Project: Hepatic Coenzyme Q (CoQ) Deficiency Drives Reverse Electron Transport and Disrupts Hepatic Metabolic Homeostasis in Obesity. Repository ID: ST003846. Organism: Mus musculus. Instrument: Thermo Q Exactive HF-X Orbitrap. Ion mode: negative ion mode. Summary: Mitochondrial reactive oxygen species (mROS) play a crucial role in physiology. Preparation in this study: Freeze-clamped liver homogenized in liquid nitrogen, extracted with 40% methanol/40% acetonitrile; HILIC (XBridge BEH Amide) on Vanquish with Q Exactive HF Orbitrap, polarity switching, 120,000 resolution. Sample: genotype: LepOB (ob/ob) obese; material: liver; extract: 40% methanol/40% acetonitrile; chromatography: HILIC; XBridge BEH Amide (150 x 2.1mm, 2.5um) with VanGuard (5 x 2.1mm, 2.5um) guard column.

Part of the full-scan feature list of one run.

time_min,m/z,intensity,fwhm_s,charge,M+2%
1.11,166.041,4.3e4,5,-,-
1.11,637.506,4.2e4,6,1,-
1.11,456.995,4.0e4,64,-,-
1.11,721.505,3.8e4,10,-,-
1.11,404.971,3.7e4,68,-,-
1.11,663.521,3.4e4,6,-,-
1.11,137.072,2.7e4,12,-,-
1.11,163.088,2.6e4,11,-,-
1.11,134.047,2.5e4,5,-,-
1.11,463.012,2.2e4,19,-,-
1.11,352.213,1.9e4,9,-,-
1.11,96.970,1.9e4,8,-,-
1.11,96.976,1.9e4,8,-,-
1.11,98.907,1.8e4,5,-,-
1.11,215.015,1.7e4,6,-,-
1.11,486.973,1.7e4,8,-,-
1.11,492.962,1.6e4,16,-,-
1.11,99.926,1.6e4,14,-,-
1.11,131.071,1.5e4,8,-,-
1.11,149.072,1.5e4,8,-,-
1.11,352.929,1.5e4,70,-,-
1.11,125.024,1.4e4,6,-,-
1.13,412.966,1.4e5,4,-,-
1.13,463.307,1.2e5,5,-,-
1.13,368.977,1.1e5,5,-,-
1.13,298.979,9.6e4,5,-,-
1.13,338.999,9.3e4,70,-,-
1.13,773.537,8.5e4,14,-,-
1.13,703.554,8.3e4,8,1,30
1.13,771.521,7.9e4,6,1,-
1.13,596.526,7.7e4,5,1,-
1.13,208.935,7.7e4,8,-,-
1.13,146.908,7.4e4,8,-,-
1.13,91.022,7.1e4,5,-,-
1.13,227.794,6.7e4,10,-,-
1.13,297.047,6.0e4,6,-,-
1.13,727.554,5.9e4,6,-,-
1.13,176.817,5.8e4,15,-,-
1.13,351.054,4.8e4,5,-,-
1.13,205.160,4.3e4,6,-,-
1.13,267.091,4.0e4,8,-,-
1.13,210.932,3.6e4,6,-,-
1.13,477.359,3.6e4,5,-,-
1.13,242.176,3.5e4,4,-,-
1.13,264.926,3.4e4,7,-,-
1.13,212.835,3.2e4,10,-,-
1.13,246.805,3.2e4,8,-,-
1.13,422.915,3.1e4,5,-,-
1.13,214.833,2.9e4,10,-,-
1.13,224.028,2.8e4,6,-,-
1.13,132.840,2.6e4,11,-,-
1.13,244.807,2.5e4,9,-,-
1.13,157.051,2.5e4,31,-,-
1.13,134.837,2.5e4,9,-,-
1.13,627.476,2.4e4,5,-,-
1.13,654.495,2.3e4,5,-,-
1.13,314.980,2.3e4,5,-,-
1.13,264.161,2.1e4,13,-,-
1.13,428.932,2.0e4,67,-,-
1.13,141.048,1.9e4,7,-,-
1.13,180.813,1.9e4,9,-,-
1.13,171.066,1.8e4,7,-,-
1.13,122.033,1.8e4,14,-,-
1.13,302.999,1.7e4,8,-,-
1.13,153.056,1.6e4,9,-,-
1.13,226.801,1.5e4,9,-,-
1.13,159.066,1.5e4,9,-,-
1.13,162.104,1.5e4,7,-,-
1.13,81.046,1.2e4,23,-,-
1.15,436.273,6.1e4,4,-,-
1.15,112.040,3.0e4,8,-,-
1.15,358.297,2.8e4,10,-,-
1.15,145.051,1.3e4,8,-,-
1.17,377.197,1.4e5,9,1,-
1.17,745.504,5.9e4,11,-,-
1.17,332.990,5.5e4,12,-,-
1.17,334.987,3.8e4,7,-,-
1.17,665.537,2.8e4,9,-,-
1.17,365.197,2.3e4,10,-,-
1.17,391.177,2.2e4,5,-,-
1.19,888.580,1.2e5,4,-,-
1.19,363.181,6.9e4,10,-,-
1.19,313.238,5.1e4,11,-,-
1.19,383.317,4.9e4,4,-,-
1.22,269.249,1.5e5,5,-,-
1.22,251.129,1.2e5,4,-,-
1.22,341.270,6.6e4,5,-,-
1.24,275.202,1.3e5,4,-,-
1.24,172.991,1.1e5,7,-,-
1.24,786.511,7.7e4,5,-,-
1.24,153.019,6.0e4,10,-,-
1.24,746.512,5.7e4,9,-,-
1.24,379.213,4.5e4,7,-,-
1.26,241.217,1.3e5,5,-,-
1.26,251.202,1.3e5,4,-,-
1.26,722.514,3.7e4,5,-,-
1.26,395.207,3.2e4,10,-,-
1.26,144.046,2.7e4,14,-,-
1.28,790.562,1.1e5,5,-,-
1.28,145.077,1.0e5,10,-,-
